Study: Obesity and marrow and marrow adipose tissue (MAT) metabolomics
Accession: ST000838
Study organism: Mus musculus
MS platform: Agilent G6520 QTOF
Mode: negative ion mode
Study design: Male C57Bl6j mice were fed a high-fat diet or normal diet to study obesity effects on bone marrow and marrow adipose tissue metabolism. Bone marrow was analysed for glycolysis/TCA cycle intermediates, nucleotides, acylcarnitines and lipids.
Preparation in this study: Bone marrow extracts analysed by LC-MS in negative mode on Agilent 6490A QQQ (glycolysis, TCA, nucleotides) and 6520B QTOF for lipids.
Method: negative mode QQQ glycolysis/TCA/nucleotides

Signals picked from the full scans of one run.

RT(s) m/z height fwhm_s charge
542 1048.620 2.8e3 15 -
542 812.742 2.1e3 8 -
542 1124.598 1.8e3 15 -
542 910.716 1.8e3 6 -
542 818.758 1.6e3 14 -
542 1184.555 1.6e3 9 -
542 1068.625 1.6e3 15 -
543 556.852 3.3e3 11 -
543 632.949 3.2e3 22 -
543 402.891 2.6e3 155 -
543 922.700 2.2e3 10 -
543 964.692 2.2e3 13 -
543 1178.580 2.2e3 30 -
543 870.700 2.0e3 7 -
543 940.711 1.9e3 5 -
543 1038.642 1.8e3 18 -
543 678.855 1.6e3 17 -
543 1006.649 1.6e3 18 -
543 874.829 1.6e3 11 -
544 484.895 3.1e3 105 -
544 882.723 2.4e3 25 -
544 1192.577 2.1e3 14 -
544 620.836 2.0e3 24 -
544 149.045 2.0e3 64 -
544 932.748 1.9e3 9 -
544 722.808 1.9e3 7 -
544 898.727 1.8e3 10 -
544 1108.583 1.7e3 9 -
544 1126.574 1.7e3 10 -
544 1132.587 1.7e3 8 -
544 780.786 1.6e3 11 -
545 670.823 3.2e3 15 -
545 720.889 3.2e3 16 -
545 444.903 2.9e3 111 -
545 320.889 2.5e3 201 -
545 364.896 2.3e3 109 -
545 1024.646 2.2e3 19 -
545 776.766 2.0e3 9 -
545 874.727 2.0e3 14 -
545 946.694 2.0e3 8 -
545 834.833 1.8e3 12 -
545 1086.630 1.8e3 16 -
545 1058.602 1.8e3 10 -
545 852.737 1.8e3 9 -
545 960.670 1.7e3 31 -
545 866.690 1.7e3 11 -
545 576.810 1.7e3 6 -
545 1102.599 1.6e3 16 -
546 604.845 3.6e3 8 -
546 224.934 3.3e3 224 -
546 710.795 2.9e3 12 -
546 624.820 2.3e3 13 -
546 988.671 1.7e3 15 -
546 119.033 1.7e3 32 -
546 1146.593 1.7e3 11 -
546 1066.615 1.7e3 17 -
547 550.863 3.4e3 63 -
547 580.825 2.4e3 8 -
547 640.846 2.0e3 15 -
547 1004.666 1.9e3 21 -
547 976.659 1.8e3 16 -
547 596.852 1.8e3 6 -
547 954.662 1.7e3 12 -
547 890.679 1.7e3 18 -
547 1018.642 1.7e3 11 -
548 580.905 3.8e3 8 -
548 1050.627 1.8e3 5 -
548 940.698 1.8e3 8 -
548 1054.620 1.6e3 19 -
549 622.895 5.8e3 12 -
549 894.673 2.5e3 16 -
549 306.026 2.3e3 15 -
549 518.865 2.1e3 22 -
549 616.896 1.8e3 11 -
550 534.894 2.2e3 47 -
550 1110.619 1.7e3 17 -
551 762.850 3.3e3 8 -
551 624.805 1.9e3 9 -
551 746.802 1.7e3 6 -
552 982.648 1.9e3 5 -
552 600.843 1.9e3 5 -
552 404.889 1.9e3 37 -
552 966.665 1.9e3 8 -
552 510.854 1.8e3 41 -
552 1176.601 1.7e3 5 -
552 1112.601 1.6e3 18 -
552 990.686 1.6e3 9 -
553 346.930 3.0e3 186 -
553 816.741 2.7e3 20 -
553 686.842 2.5e3 17 -
553 768.813 2.4e3 7 -
553 446.900 2.0e3 44 -
553 812.705 1.9e3 7 -
553 804.784 1.9e3 8 -
553 112.052 1.7e3 26 -
554 306.937 4.6e3 166 -
554 680.856 4.1e3 7 -
554 280.896 3.2e3 292 -
554 508.855 2.4e3 35 -
554 752.797 2.4e3 7 -
554 826.816 2.2e3 10 -
554 616.852 1.9e3 10 -
554 1192.558 1.8e3 9 -
554 794.766 1.7e3 16 -
555 94.925 6.1e3 197 -
555 1130.593 1.9e3 16 -
555 994.640 1.6e3 12 -
555 852.732 1.6e3 6 -
556 282.893 2.2e3 143 -
556 552.863 2.0e3 10 -
556 566.890 1.9e3 8 -
556 976.641 1.7e3 13 -
556 1090.594 1.7e3 8 -
556 1146.575 1.6e3 38 -
556 460.837 1.6e3 22 -
556 1166.548 1.6e3 17 -
557 638.946 3.6e3 11 -
557 192.997 2.8e3 8 -
557 638.845 2.3e3 10 -
557 870.662 1.9e3 27 -
557 898.712 1.9e3 30 -
557 1040.609 1.8e3 81 -
558 157.012 3.0e3 9 -
558 916.707 2.0e3 9 -
558 1060.595 1.7e3 7 -
558 1096.592 1.6e3 13 -
559 468.861 3.2e3 165 -
559 470.858 2.1e3 100 -
559 1186.559 1.8e3 29 -
559 494.822 1.7e3 25 -
559 954.643 1.7e3 11 -
559 1074.592 1.6e3 7 -
560 1042.608 2.2e3 10 -
560 606.797 2.1e3 5 -
560 1002.612 1.9e3 76 -
560 794.735 1.8e3 6 -
561 294.620 5.7e3 6 2
561 556.856 3.0e3 43 -
561 155.046 2.4e3 6 -
561 1130.577 2.3e3 70 -
561 893.646 2.1e3 82 -
561 752.835 2.0e3 9 -
561 1188.547 2.0e3 90 -
561 1128.607 1.9e3 17 -
561 287.613 1.9e3 4 -
561 369.980 1.9e3 74 -
561 1160.558 1.7e3 38 -
562 884.684 3.1e3 7 -
562 840.721 2.8e3 9 -
562 1129.581 1.7e3 8 -
563 1044.611 2.2e3 91 -
563 1066.605 2.1e3 14 -
563 890.667 2.0e3 13 -
563 1020.613 1.8e3 66 -
563 1073.598 1.7e3 45 -
564 1030.632 2.7e3 36 -
564 1194.565 2.6e3 57 -
564 1052.613 2.4e3 22 -
564 1120.591 2.1e3 66 -
564 1158.561 2.1e3 18 -
564 538.841 1.9e3 96 -
565 894.654 2.8e3 13 -
565 876.676 2.7e3 84 -
565 1156.561 2.6e3 97 -
565 1136.602 2.6e3 11 -
565 906.713 2.4e3 75 -
565 807.680 2.4e3 12 -
565 1070.648 2.4e3 26 -
565 1124.586 2.4e3 56 -
565 850.716 2.1e3 8 -
565 863.667 2.1e3 67 -
565 1102.582 2.0e3 82 -
565 916.677 2.0e3 15 -
565 993.633 1.9e3 57 -
565 714.763 1.9e3 16 -
565 1177.581 1.9e3 9 -
565 1012.670 1.8e3 8 -
565 353.949 1.8e3 74 -
565 985.646 1.7e3 57 -
566 646.793 4.7e3 75 -
566 970.670 4.5e3 71 -
566 752.746 4.2e3 75 -
566 1047.612 3.2e3 71 -
566 931.681 2.7e3 71 -
566 149.046 2.7e3 11 -
566 1100.591 2.6e3 84 -
566 888.662 2.3e3 70 -
566 961.643 2.3e3 66 -
566 686.789 2.2e3 13 -
566 971.635 2.0e3 73 1
566 1177.571 2.0e3 70 -
566 1094.623 2.0e3 35 -
566 822.695 1.9e3 73 -
566 1099.596 1.9e3 31 -
566 1077.590 1.9e3 60 -
566 1068.602 1.7e3 73 -
567 588.835 6.2e3 75 -
567 604.860 3.8e3 15 -
567 982.638 3.2e3 25 -
567 348.071 3.0e3 12 -
567 744.754 2.7e3 14 -
567 1178.573 2.5e3 11 -
567 1182.568 2.1e3 58 -
567 960.649 2.0e3 75 -
567 1008.641 2.0e3 62 -
567 757.700 1.9e3 68 -
567 887.670 1.9e3 72 -
567 1004.656 1.8e3 26 -
567 1168.582 1.8e3 86 -
567 1196.561 1.7e3 30 -
568 564.871 6.0e3 166 -
568 858.717 5.2e3 74 -
568 326.089 4.9e3 11 -
568 628.829 4.4e3 72 -
568 874.680 4.1e3 75 -
568 580.823 2.9e3 113 -
568 1144.582 2.3e3 74 -
568 1066.611 2.3e3 60 -
568 916.663 2.2e3 9 -
568 996.618 2.1e3 74 -
568 380.258 2.0e3 9 -
568 1043.613 1.9e3 49 -
568 885.664 1.9e3 64 -
568 828.684 1.9e3 18 -
568 995.621 1.8e3 83 -
568 1090.600 1.8e3 70 -
568 969.630 1.6e3 69 -
569 818.711 3.7e3 74 -
569 840.738 3.3e3 15 -
569 964.672 3.3e3 82 -
569 1070.634 2.8e3 55 -
569 773.717 2.5e3 68 -
569 1022.630 2.4e3 74 -
569 1096.600 2.2e3 19 -
569 1125.578 1.9e3 66 1
569 1062.631 1.8e3 78 -
569 1041.631 1.8e3 59 -
569 1148.577 1.8e3 22 -
569 992.631 1.7e3 25 -
569 955.667 1.6e3 11 -
570 1134.603 5.5e3 71 -
570 1176.595 2.6e3 57 -
570 1076.602 2.4e3 83 -
570 1088.602 2.3e3 96 -
570 278.728 2.3e3 19 -
570 966.644 2.2e3 67 -
570 1037.634 2.0e3 43 -
570 1012.660 1.9e3 31 -
570 690.754 1.8e3 60 -
570 608.794 1.8e3 44 -
570 1029.625 1.7e3 16 -
571 1154.569 6.1e3 72 -
571 753.723 3.0e3 70 1
571 1136.594 2.4e3 94 -
571 1096.593 2.4e3 57 -
571 832.683 2.3e3 69 -
571 854.684 2.2e3 58 -
571 956.669 2.0e3 64 -
571 722.727 1.8e3 14 -
571 821.704 1.7e3 10 -
571 1183.553 1.6e3 58 -
572 1028.641 6.2e3 72 -
572 860.685 2.7e3 23 -
572 452.893 2.5e3 202 -
572 946.683 2.4e3 54 -
572 883.679 2.3e3 73 -
572 936.653 2.3e3 78 -
572 913.649 2.1e3 77 1
572 1101.582 2.0e3 65 -
572 914.645 1.7e3 15 -
572 1172.581 1.7e3 16 1
572 1149.578 1.7e3 31 -
572 690.760 1.7e3 12 -
573 450.896 6.5e3 195 -
573 622.753 3.2e3 13 -
573 990.634 3.2e3 73 -
573 1106.574 3.2e3 84 1
573 694.790 2.8e3 71 -
573 1014.628 2.7e3 66 1
573 800.757 2.3e3 23 -
573 1071.610 2.1e3 83 -
573 1019.614 1.9e3 67 -
573 1172.569 1.9e3 49 1
573 1053.592 1.8e3 48 -
573 1017.632 1.7e3 44 -
573 514.799 1.6e3 26 -
574 604.792 6.0e3 15 -
574 670.763 5.9e3 74 1
574 522.865 4.7e3 102 -
574 278.226 4.7e3 17 -
574 579.444 4.5e3 13 1
574 988.658 4.0e3 74 -
574 556.849 3.0e3 14 -
574 772.717 3.0e3 73 -
574 723.740 2.9e3 66 -
574 1153.575 2.7e3 69 -
574 810.701 2.6e3 48 -
574 1024.616 2.4e3 68 -
574 807.685 2.2e3 56 -
574 1049.606 2.1e3 78 -
574 779.699 2.0e3 58 -
574 542.832 2.0e3 67 -
574 641.781 1.9e3 65 -
574 1067.611 1.9e3 67 -
574 796.723 1.8e3 38 1
574 1180.556 1.7e3 57 -
574 1091.615 1.7e3 14 -
574 1032.624 1.7e3 46 -
574 986.652 1.6e3 19 -
575 652.792 6.2e3 71 -
575 882.696 5.4e3 74 -
575 778.708 4.3e3 77 -
575 720.732 3.7e3 72 -
575 1036.651 3.3e3 64 -
575 777.712 3.1e3 67 -
575 802.702 3.0e3 71 -
575 1104.578 2.7e3 74 1
575 1086.605 2.7e3 77 -
575 719.745 2.6e3 70 -
575 924.669 2.6e3 90 -
575 984.642 2.6e3 72 -
575 912.662 2.5e3 45 -
575 748.721 2.4e3 68 -
575 805.708 2.2e3 26 -
575 801.706 2.2e3 69 -
575 1023.613 2.2e3 74 -
575 1054.598 2.0e3 18 -
575 783.700 1.7e3 71 -
575 750.728 1.6e3 18 -
576 165.040 5.8e3 43 -
576 942.646 3.8e3 72 -
576 826.703 3.2e3 70 -
576 941.646 2.9e3 76 -
576 734.792 2.7e3 88 -
576 1050.603 2.7e3 75 1
576 908.669 2.6e3 61 -
576 855.681 2.6e3 70 1
576 729.717 2.6e3 76 -
576 781.703 2.3e3 70 -
576 917.648 2.3e3 74 -
576 1072.608 2.2e3 83 -
576 1013.632 2.0e3 66 -
576 774.724 1.9e3 64 -
576 682.708 1.8e3 8 -
576 808.685 1.8e3 44 -
576 943.638 1.8e3 27 -
576 991.629 1.7e3 56 -
576 644.807 1.6e3 49 -
576 886.663 1.6e3 40 -
577 412.901 3.1e3 198 -
577 806.699 2.9e3 71 -
577 1038.619 2.6e3 70 -
577 892.652 2.5e3 41 -
577 700.735 2.4e3 40 -
577 889.651 2.1e3 75 -
577 1155.567 2.0e3 46 -
577 902.680 1.9e3 60 1
577 861.667 1.8e3 51 1
577 286.060 1.8e3 10 -
577 911.671 1.8e3 67 -
577 617.781 1.7e3 19 -
578 1000.608 4.0e3 90 1
578 670.831 3.4e3 44 -
578 932.665 3.3e3 67 -
578 994.627 2.8e3 60 -
578 859.686 2.6e3 71 -
578 835.685 2.6e3 44 -
578 878.681 2.1e3 78 1
578 934.644 2.1e3 96 -
578 1128.592 2.0e3 23 -
578 435.952 2.0e3 159 -
578 699.736 1.8e3 62 -
578 838.679 1.7e3 27 -
578 849.703 1.7e3 10 -
578 1095.603 1.7e3 39 -
579 922.676 4.7e3 73 -
579 884.673 4.4e3 68 -
579 1030.635 3.0e3 65 -
579 831.679 2.7e3 77 -
579 812.688 2.6e3 78 -
579 965.647 2.4e3 77 -
579 989.644 2.4e3 71 -
579 1018.622 2.3e3 75 -
579 1178.565 2.2e3 45 1
579 686.867 1.9e3 4 -
579 890.654 1.9e3 21 -
579 1108.573 1.9e3 76 -
579 1150.577 1.9e3 72 -
579 1129.572 1.7e3 50 -
580 940.652 3.9e3 73 -
580 998.610 3.3e3 72 1
580 811.680 3.1e3 71 -
580 830.686 2.9e3 83 -
580 907.670 2.1e3 67 -
580 841.659 2.1e3 5 -
581 146.983 3.0e3 5 -
581 362.900 2.1e3 34 -
581 759.704 2.0e3 27 -
581 574.747 1.9e3 16 -
581 1186.546 1.6e3 8 -
